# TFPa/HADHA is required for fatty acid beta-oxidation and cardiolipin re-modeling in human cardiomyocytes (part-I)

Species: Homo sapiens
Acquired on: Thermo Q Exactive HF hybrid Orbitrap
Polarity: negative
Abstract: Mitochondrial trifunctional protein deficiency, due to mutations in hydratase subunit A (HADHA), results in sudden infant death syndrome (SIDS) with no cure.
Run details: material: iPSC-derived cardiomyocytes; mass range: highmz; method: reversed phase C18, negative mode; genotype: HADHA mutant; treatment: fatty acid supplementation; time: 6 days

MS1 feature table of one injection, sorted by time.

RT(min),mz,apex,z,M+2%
4.73,1880.8666,2.9e4,1,52
4.73,1499.6125,2.7e4,2,-
4.73,1489.5962,2.7e4,-,-
4.73,1818.8367,2.7e4,-,-
4.73,1428.0444,2.6e4,1,46
4.73,1894.8467,2.5e4,1,-
4.73,1402.0398,2.4e4,1,-
4.73,1727.1853,2.2e4,1,-
4.73,1466.0516,2.2e4,-,-
4.73,1930.8551,2.2e4,1,54
4.73,1525.6212,2.1e4,2,-
4.73,1931.3546,2.0e4,1,61
4.73,1928.3607,2.0e4,2,-
4.73,1392.0099,1.9e4,1,-
4.73,1608.0402,1.8e4,-,-
4.73,1350.9515,1.8e4,-,-
4.73,1944.3516,1.8e4,1,67
4.73,1927.8611,1.7e4,1,-
4.73,1857.3591,1.7e4,1,90
4.73,1752.7025,1.7e4,-,-
4.73,1819.3399,1.7e4,-,-
4.73,1890.8808,1.7e4,2,-
4.73,1966.3373,1.6e4,-,-
4.73,1826.8739,1.6e4,2,-
4.73,1943.8557,1.6e4,1,-
4.73,1856.8545,1.6e4,1,79
4.73,1398.9346,1.6e4,-,-
4.73,1839.3871,1.5e4,2,-
4.73,1901.3518,1.5e4,1,-
4.73,1869.8688,1.5e4,1,-
4.73,1877.8891,1.5e4,2,-
4.73,1338.9267,1.5e4,2,-
4.73,1939.3139,3.8e4,1,84
4.73,1543.1468,3.7e4,1,-
4.73,1866.3766,3.0e4,-,-
4.73,1739.6984,2.0e4,2,-
4.73,1505.0999,1.9e4,-,-
4.73,1510.6173,1.9e4,2,-
4.73,1902.8651,1.7e4,2,-
4.73,1941.8603,1.6e4,2,-
